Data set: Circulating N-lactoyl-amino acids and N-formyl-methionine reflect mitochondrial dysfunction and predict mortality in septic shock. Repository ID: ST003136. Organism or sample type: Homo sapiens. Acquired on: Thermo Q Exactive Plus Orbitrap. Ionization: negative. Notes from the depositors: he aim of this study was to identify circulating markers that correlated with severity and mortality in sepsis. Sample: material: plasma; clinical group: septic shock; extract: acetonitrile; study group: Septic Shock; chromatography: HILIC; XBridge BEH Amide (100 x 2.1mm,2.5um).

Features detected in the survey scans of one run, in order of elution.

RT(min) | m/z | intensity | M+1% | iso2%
2.57 | 223.020 | 6.8e4 | - | -
2.57 | 171.066 | 6.5e4 | - | -
2.57 | 120.017 | 6.3e4 | - | -
2.57 | 102.020 | 6.2e4 | - | -
2.57 | 169.087 | 6.0e4 | - | -
2.57 | 214.940 | 5.0e4 | - | -
2.57 | 302.948 | 4.8e4 | - | -
2.57 | 142.996 | 4.6e4 | - | -
2.57 | 295.112 | 4.4e4 | - | -
2.57 | 270.935 | 4.0e4 | - | -
2.57 | 368.920 | 3.8e4 | - | -
2.57 | 229.966 | 3.8e4 | - | -
2.57 | 197.994 | 3.6e4 | - | -
2.57 | 135.012 | 3.4e4 | - | -
2.57 | 156.998 | 3.3e4 | - | -
2.57 | 96.985 | 3.3e4 | - | -
2.57 | 227.093 | 3.3e4 | - | -
2.57 | 294.904 | 3.2e4 | - | -
2.57 | 139.007 | 3.2e4 | - | -
2.57 | 324.078 | 3.1e4 | - | -
2.57 | 196.025 | 3.1e4 | - | -
2.57 | 77.970 | 2.9e4 | - | -
2.57 | 201.077 | 2.6e4 | - | -
2.57 | 242.104 | 2.6e4 | - | -
2.59 | 75.009 | 7.2e5 | - | -
2.59 | 103.004 | 6.5e5 | 4 | -
2.59 | 328.162 | 4.5e5 | 39 | -
2.59 | 218.031 | 4.4e5 | - | -
2.59 | 127.999 | 4.0e5 | - | -
2.59 | 286.105 | 1.8e5 | - | -
2.59 | 293.176 | 1.6e5 | 27 | -
2.59 | 270.943 | 1.4e5 | - | -
2.59 | 164.978 | 1.3e5 | - | -
2.59 | 206.082 | 1.3e5 | - | -
2.59 | 202.109 | 9.9e4 | - | -
2.59 | 343.149 | 9.4e4 | 30 | -
2.59 | 87.036 | 9.3e4 | - | -
2.59 | 262.955 | 8.3e4 | - | -
2.59 | 286.974 | 8.2e4 | - | -
2.59 | 333.136 | 7.8e4 | - | -
2.59 | 170.082 | 7.4e4 | - | -
2.59 | 115.945 | 7.0e4 | - | -
2.59 | 310.935 | 6.4e4 | - | -
2.59 | 238.078 | 6.3e4 | - | -
2.59 | 180.952 | 5.8e4 | - | -
2.59 | 284.268 | 5.6e4 | - | -
2.59 | 156.001 | 5.6e4 | - | -
2.59 | 200.986 | 5.5e4 | - | -
2.59 | 186.077 | 5.2e4 | - | -
2.59 | 265.144 | 5.2e4 | - | -
2.59 | 136.040 | 5.0e4 | - | -
2.59 | 326.909 | 4.9e4 | - | -
2.59 | 159.066 | 4.6e4 | - | -
2.59 | 195.066 | 4.5e4 | - | -
2.59 | 136.991 | 4.1e4 | - | -
2.59 | 241.120 | 3.6e4 | - | -
2.59 | 185.082 | 3.5e4 | - | -
2.59 | 155.947 | 3.5e4 | - | -
2.59 | 352.946 | 3.4e4 | - | -
2.59 | 319.192 | 3.4e4 | - | -
2.59 | 157.989 | 3.2e4 | - | -
2.59 | 310.878 | 3.2e4 | - | -
2.59 | 365.095 | 2.8e4 | - | -
2.59 | 201.113 | 2.8e4 | - | -
2.59 | 130.059 | 2.4e4 | - | -
2.61 | 448.307 | 5.9e5 | 30 | 6
2.61 | 232.029 | 5.5e5 | 8 | -
2.61 | 87.006 | 2.1e5 | - | -
2.61 | 209.046 | 1.8e5 | - | -
2.61 | 112.004 | 1.1e5 | - | -
2.61 | 285.207 | 1.1e5 | 25 | -
2.61 | 322.081 | 9.7e4 | - | -
2.61 | 189.113 | 9.4e4 | - | -
2.61 | 344.157 | 9.1e4 | 38 | -
2.61 | 278.058 | 6.4e4 | 34 | -
2.61 | 199.007 | 6.3e4 | - | -
2.61 | 197.093 | 6.2e4 | - | -
2.61 | 283.192 | 6.2e4 | - | -
2.61 | 336.160 | 6.1e4 | - | -
2.61 | 87.003 | 4.7e4 | - | -
2.61 | 485.240 | 4.5e4 | - | -
2.61 | 144.067 | 4.2e4 | - | -
2.61 | 97.030 | 4.0e4 | - | -
2.61 | 102.010 | 3.9e4 | - | -
2.61 | 275.104 | 3.6e4 | - | -
2.61 | 657.332 | 3.0e4 | - | -
2.61 | 159.030 | 2.9e4 | - | -
2.61 | 323.019 | 2.9e4 | - | -
2.61 | 297.171 | 2.8e4 | - | -
2.61 | 625.360 | 2.7e4 | - | -
2.61 | 182.028 | 2.7e4 | - | -
2.61 | 236.045 | 2.5e4 | - | -
2.61 | 227.005 | 2.5e4 | - | -
2.61 | 175.025 | 2.2e4 | - | -
2.63 | 149.028 | 7.6e5 | 7 | 4
2.63 | 118.041 | 4.1e5 | 5 | -
2.63 | 136.052 | 2.1e5 | - | -
2.63 | 208.935 | 1.7e5 | - | -
2.63 | 182.032 | 1.3e5 | - | -
2.63 | 161.056 | 1.3e5 | - | -
2.63 | 148.983 | 1.2e5 | - | -
2.63 | 154.062 | 1.1e5 | - | -
2.63 | 157.051 | 9.8e4 | - | -
2.63 | 89.043 | 9.2e4 | - | -
2.63 | 100.988 | 8.5e4 | - | -
2.63 | 173.082 | 8.0e4 | - | -
2.63 | 128.010 | 7.3e4 | - | -
2.63 | 158.950 | 6.7e4 | - | -
2.63 | 206.968 | 6.5e4 | - | -
2.63 | 214.145 | 6.1e4 | - | -
2.63 | 143.035 | 5.5e4 | - | -
2.63 | 158.046 | 5.3e4 | - | -
2.63 | 122.976 | 5.3e4 | - | -
2.63 | 331.177 | 4.7e4 | - | -
2.63 | 230.049 | 4.5e4 | - | -
2.63 | 471.243 | 4.2e4 | - | -
2.63 | 99.926 | 3.8e4 | - | -
2.63 | 342.142 | 3.7e4 | - | -
2.63 | 135.020 | 3.6e4 | - | -
2.63 | 279.055 | 3.5e4 | - | -
2.63 | 272.997 | 3.5e4 | - | -
2.63 | 104.026 | 3.3e4 | - | -
2.63 | 446.292 | 3.2e4 | - | -
2.63 | 217.965 | 2.9e4 | - | -
2.63 | 107.025 | 2.9e4 | - | -
2.63 | 141.056 | 2.9e4 | - | -
2.63 | 245.093 | 2.8e4 | - | -
2.63 | 181.051 | 2.8e4 | - | -
2.63 | 296.958 | 2.7e4 | - | -
2.63 | 80.012 | 2.5e4 | - | -
2.63 | 192.973 | 2.4e4 | - | -
2.63 | 226.067 | 2.4e4 | - | -
2.63 | 77.015 | 2.4e4 | - | -
2.65 | 118.059 | 6.4e5 | - | -
2.65 | 131.035 | 4.9e5 | 6 | -
2.65 | 197.068 | 4.9e5 | 7 | -
2.65 | 190.994 | 2.3e5 | - | -
2.65 | 71.014 | 2.0e5 | - | -
2.65 | 92.023 | 1.8e5 | - | -
2.65 | 194.906 | 1.2e5 | - | -
2.65 | 269.151 | 1.1e5 | 17 | -
2.65 | 105.019 | 1.0e5 | - | -
2.65 | 194.004 | 9.7e4 | - | -
2.65 | 214.955 | 8.4e4 | - | -
2.65 | 116.063 | 7.7e4 | - | -
2.65 | 274.976 | 5.7e4 | - | -
2.65 | 151.993 | 5.5e4 | - | -
2.65 | 114.056 | 5.2e4 | - | -
2.65 | 186.934 | 5.0e4 | - | -
2.65 | 230.929 | 4.8e4 | - | -
2.65 | 204.978 | 4.7e4 | - | -
2.65 | 121.033 | 4.1e4 | - | -
2.65 | 187.098 | 4.0e4 | - | -
2.65 | 125.900 | 3.6e4 | - | -
2.65 | 173.046 | 3.4e4 | - | -
2.65 | 251.015 | 3.2e4 | - | -
2.65 | 117.038 | 3.0e4 | - | -
2.65 | 161.082 | 2.7e4 | - | -
2.65 | 77.016 | 2.4e4 | - | -
2.65 | 185.046 | 2.3e4 | - | -
2.65 | 86.008 | 2.3e4 | - | -
2.67 | 219.037 | 6.0e5 | - | -
2.67 | 215.014 | 5.4e5 | 7 | -
2.67 | 96.970 | 2.9e5 | - | -
2.67 | 221.035 | 2.0e5 | - | -
2.67 | 221.999 | 1.6e5 | - | -
2.67 | 265.057 | 1.4e5 | - | -
2.67 | 98.967 | 1.2e5 | - | -
2.67 | 130.011 | 1.1e5 | - | -
2.67 | 74.024 | 8.6e4 | - | -
2.67 | 151.997 | 7.3e4 | - | -
2.67 | 210.932 | 6.5e4 | - | -
2.67 | 271.077 | 6.3e4 | - | -
2.67 | 268.067 | 6.3e4 | - | -
2.67 | 237.973 | 4.5e4 | - | -
2.67 | 108.030 | 4.5e4 | - | -
2.67 | 165.092 | 4.1e4 | - | -
2.67 | 210.044 | 3.6e4 | - | -
2.67 | 289.221 | 3.6e4 | - | -
2.67 | 216.034 | 3.4e4 | - | -
2.67 | 243.082 | 2.9e4 | - | -
2.67 | 331.997 | 2.9e4 | - | -
2.67 | 302.971 | 2.9e4 | - | -
2.67 | 245.232 | 2.9e4 | - | -
2.67 | 103.022 | 2.4e4 | - | -
2.67 | 110.000 | 2.2e4 | - | -
2.69 | 117.051 | 1.0e5 | - | -
2.69 | 86.999 | 7.0e4 | - | -
2.69 | 220.046 | 5.2e4 | - | -
2.69 | 234.048 | 4.4e4 | - | -
2.69 | 117.050 | 3.7e4 | - | -
2.69 | 313.025 | 3.5e4 | - | -
2.69 | 89.990 | 3.0e4 | - | -
2.69 | 507.222 | 2.9e4 | - | -
2.69 | 90.014 | 2.9e4 | - | -
2.69 | 230.986 | 2.7e4 | - | -
2.69 | 537.251 | 2.6e4 | - | -
2.69 | 274.087 | 2.5e4 | - | -
2.69 | 158.912 | 2.5e4 | - | -
2.72 | 149.046 | 2.1e5 | - | -
2.72 | 212.981 | 1.2e5 | - | -
2.72 | 87.013 | 1.0e5 | - | -
2.72 | 183.061 | 9.9e4 | - | -
2.72 | 86.981 | 7.8e4 | - | -
2.72 | 237.062 | 6.5e4 | - | -
2.72 | 198.010 | 6.2e4 | - | -
2.72 | 234.963 | 5.6e4 | - | -
2.72 | 87.020 | 5.4e4 | - | -
2.72 | 125.024 | 3.7e4 | - | -
2.72 | 230.025 | 3.6e4 | - | -
2.72 | 240.036 | 2.8e4 | - | -
2.72 | 318.102 | 2.6e4 | - | -
2.72 | 282.020 | 2.6e4 | - | -
2.74 | 143.108 | 6.3e5 | 10 | -
2.74 | 87.012 | 3.0e5 | - | -
2.74 | 86.970 | 1.7e5 | - | -
2.74 | 136.892 | 3.5e4 | - | -
2.74 | 132.067 | 2.4e4 | - | -
2.74 | 123.020 | 2.3e4 | - | -
2.76 | 205.040 | 4.3e4 | - | -
2.76 | 368.105 | 3.7e4 | - | -
2.76 | 141.044 | 3.6e4 | - | -
2.76 | 165.078 | 2.7e4 | - | -
2.76 | 278.903 | 2.3e4 | - | -
2.78 | 227.087 | 2.4e5 | - | -
2.78 | 128.035 | 1.1e5 | - | -
2.78 | 87.000 | 9.0e4 | - | -
2.78 | 87.014 | 7.5e4 | - | -
2.78 | 362.084 | 6.9e4 | - | -
2.78 | 317.099 | 4.8e4 | - | -
2.78 | 247.032 | 4.0e4 | - | -
2.78 | 225.009 | 3.7e4 | - | -
2.78 | 352.109 | 3.3e4 | - | -
2.78 | 268.019 | 3.0e4 | - | -
2.80 | 94.981 | 5.5e5 | - | -
2.80 | 293.055 | 4.8e5 | 14 | 34
2.80 | 257.078 | 3.8e5 | 11 | -
2.80 | 126.031 | 3.3e5 | - | -
2.80 | 167.066 | 2.1e5 | - | -
2.80 | 203.043 | 1.4e5 | - | -
2.80 | 320.074 | 1.4e5 | - | -
2.80 | 442.122 | 1.1e5 | 17 | -
2.80 | 215.990 | 8.7e4 | - | -
2.80 | 206.018 | 8.4e4 | - | -
2.80 | 211.056 | 4.2e4 | - | -
2.80 | 294.035 | 3.9e4 | - | -
2.80 | 154.997 | 2.9e4 | - | -
2.80 | 166.062 | 2.3e4 | - | -
2.82 | 143.108 | 6.7e5 | - | -
2.82 | 110.036 | 5.5e5 | - | -
2.82 | 125.036 | 1.6e5 | - | -
2.82 | 144.967 | 1.6e5 | - | -
2.82 | 203.027 | 1.6e5 | - | -
2.82 | 269.014 | 1.5e5 | - | -
2.82 | 241.995 | 8.9e4 | - | -
2.82 | 369.080 | 7.1e4 | - | -
2.82 | 195.054 | 7.0e4 | - | -
2.82 | 147.978 | 6.6e4 | - | -
2.82 | 101.981 | 5.7e4 | - | -
2.82 | 266.040 | 4.8e4 | - | -
2.82 | 255.082 | 4.7e4 | - | -
2.82 | 86.997 | 4.2e4 | - | -
2.82 | 143.991 | 3.4e4 | - | -
2.82 | 182.923 | 3.3e4 | - | -
2.82 | 219.001 | 2.3e4 | - | -
2.84 | 200.017 | 7.2e5 | 4 | -
2.84 | 127.001 | 3.1e5 | - | -
2.84 | 172.022 | 2.0e5 | - | -
2.84 | 146.966 | 1.3e5 | - | -
2.84 | 86.982 | 1.1e5 | - | -
2.84 | 228.028 | 9.5e4 | - | -
2.84 | 310.015 | 6.6e4 | - | -
2.84 | 171.986 | 6.5e4 | - | -
2.84 | 345.094 | 5.9e4 | - | -
2.84 | 71.050 | 5.9e4 | - | -
2.84 | 184.986 | 4.7e4 | - | -
2.84 | 221.067 | 4.5e4 | - | -
2.84 | 358.002 | 3.9e4 | - | -
2.84 | 579.104 | 3.5e4 | - | -
2.84 | 230.064 | 3.3e4 | - | -
2.84 | 199.038 | 3.0e4 | - | -
2.84 | 263.029 | 3.0e4 | - | -
2.84 | 416.023 | 2.6e4 | - | -
2.84 | 89.035 | 2.6e4 | - | -
2.84 | 243.992 | 2.4e4 | - | -
2.84 | 94.030 | 2.4e4 | - | -
2.84 | 160.912 | 2.3e4 | - | -
2.84 | 304.940 | 2.3e4 | - | -
2.86 | 218.989 | 2.0e5 | - | -
2.86 | 159.078 | 1.7e5 | - | -
2.86 | 307.005 | 5.5e4 | - | -
2.86 | 166.949 | 4.9e4 | - | -
2.86 | 157.051 | 3.4e4 | - | -
2.86 | 155.071 | 3.1e4 | - | -
2.86 | 163.061 | 2.8e4 | - | -
2.86 | 471.224 | 2.4e4 | - | -
2.86 | 130.051 | 2.3e4 | - | -
2.88 | 169.012 | 5.1e5 | - | -
2.88 | 349.243 | 5.7e4 | - | -
2.88 | 302.042 | 3.5e4 | - | -
2.88 | 238.911 | 3.4e4 | - | -
2.88 | 111.039 | 3.2e4 | - | -
2.88 | 150.017 | 2.6e4 | - | -
2.88 | 118.952 | 2.3e4 | - | -
2.91 | 227.054 | 7.9e4 | - | -
2.91 | 120.057 | 4.7e4 | - | -
2.91 | 151.017 | 3.4e4 | - | -
2.91 | 300.992 | 3.0e4 | - | -
2.91 | 288.049 | 2.5e4 | - | -
2.91 | 169.959 | 2.3e4 | - | -
2.93 | 151.019 | 1.1e5 | - | -
2.93 | 133.051 | 7.4e4 | - | -
2.93 | 125.025 | 6.0e4 | - | -
2.93 | 180.926 | 5.9e4 | - | -
2.93 | 186.041 | 5.8e4 | - | -
2.93 | 239.042 | 5.1e4 | - | -
2.93 | 199.059 | 4.7e4 | - | -
2.93 | 328.985 | 4.4e4 | - | -
2.93 | 156.965 | 4.1e4 | - | -
2.93 | 262.929 | 3.9e4 | - | -
2.93 | 196.900 | 2.5e4 | - | -
2.93 | 305.981 | 2.3e4 | - | -
2.95 | 152.023 | 2.7e5 | - | -
2.95 | 99.009 | 1.5e5 | - | -
2.95 | 261.024 | 6.2e4 | - | -
2.95 | 119.068 | 5.5e4 | - | -
2.95 | 236.043 | 4.3e4 | - | -
2.95 | 264.034 | 3.9e4 | - | -
2.95 | 170.015 | 3.3e4 | - | -
2.95 | 155.007 | 3.2e4 | - | -
2.97 | 131.071 | 5.0e5 | 8 | 4
2.97 | 214.022 | 4.3e5 | 6 | -
2.97 | 173.008 | 2.6e5 | - | -
2.97 | 187.003 | 1.7e5 | - | -
2.97 | 284.089 | 1.2e5 | 16 | -
2.97 | 208.985 | 1.1e5 | - | -
2.97 | 330.085 | 1.0e5 | 18 | -
2.97 | 236.004 | 8.5e4 | - | -
2.97 | 189.000 | 5.8e4 | - | -
2.97 | 235.009 | 3.4e4 | - | -
2.97 | 358.052 | 2.7e4 | - | -
2.97 | 328.901 | 2.7e4 | - | -
2.97 | 294.904 | 2.5e4 | - | -
2.97 | 295.004 | 2.3e4 | - | -
2.97 | 143.024 | 2.2e4 | - | -
2.99 | 343.053 | 1.1e5 | - | -
2.99 | 213.001 | 6.1e4 | - | -
2.99 | 210.982 | 4.7e4 | - | -
2.99 | 91.040 | 4.6e4 | - | -
2.99 | 325.042 | 2.7e4 | - | -
2.99 | 304.057 | 2.7e4 | - | -
2.99 | 128.005 | 2.7e4 | - | -
2.99 | 230.967 | 2.6e4 | - | -
3.01 | 124.002 | 2.5e5 | - | -
3.01 | 333.084 | 1.2e5 | - | -
3.01 | 255.011 | 5.1e4 | - | -
3.01 | 123.056 | 4.3e4 | - | -
3.01 | 233.029 | 4.3e4 | - | -
3.01 | 344.157 | 2.8e4 | - | -
3.01 | 152.047 | 2.6e4 | - | -
3.03 | 222.937 | 7.1e4 | - | -
3.03 | 203.033 | 5.7e4 | - | -
3.03 | 329.057 | 3.6e4 | - | -
3.03 | 143.021 | 3.4e4 | - | -
3.03 | 246.898 | 3.2e4 | - | -
3.03 | 313.079 | 3.2e4 | - | -
3.03 | 285.036 | 3.1e4 | - | -
3.03 | 368.067 | 3.0e4 | - | -
3.03 | 341.110 | 3.0e4 | - | -
3.03 | 246.011 | 2.6e4 | - | -
3.03 | 224.934 | 2.5e4 | - | -
3.03 | 198.966 | 2.3e4 | - | -
3.03 | 187.994 | 2.2e4 | - | -
3.05 | 177.041 | 3.1e5 | 7 | -
3.05 | 91.030 | 2.5e5 | - | -
3.05 | 263.054 | 5.3e4 | - | -
3.05 | 134.047 | 5.2e4 | - | -
3.05 | 94.005 | 3.2e4 | - | -
3.08 | 94.981 | 6.7e5 | - | -
3.08 | 216.034 | 5.6e5 | 10 | -
3.08 | 240.036 | 2.4e4 | - | -
3.10 | 161.046 | 1.8e5 | - | -
3.10 | 146.966 | 9.0e4 | - | -
3.10 | 147.066 | 6.2e4 | - | -
3.10 | 135.012 | 3.6e4 | - | -
3.10 | 135.056 | 3.0e4 | - | -
3.10 | 178.062 | 3.0e4 | - | -
3.12 | 192.990 | 2.5e5 | - | -
3.12 | 571.397 | 1.7e5 | 33 | -
3.12 | 74.962 | 9.4e4 | - | -
3.12 | 790.508 | 8.5e4 | - | -
3.12 | 236.010 | 4.6e4 | - | -
3.12 | 303.084 | 3.6e4 | - | -
3.14 | 807.523 | 5.1e5 | 45 | 13
3.14 | 119.947 | 2.6e5 | - | -
3.14 | 239.010 | 1.4e5 | - | -
3.14 | 121.944 | 1.0e5 | - | -
3.14 | 273.993 | 5.2e4 | - | -
3.14 | 195.088 | 4.1e4 | - | -
3.14 | 241.006 | 3.3e4 | - | -
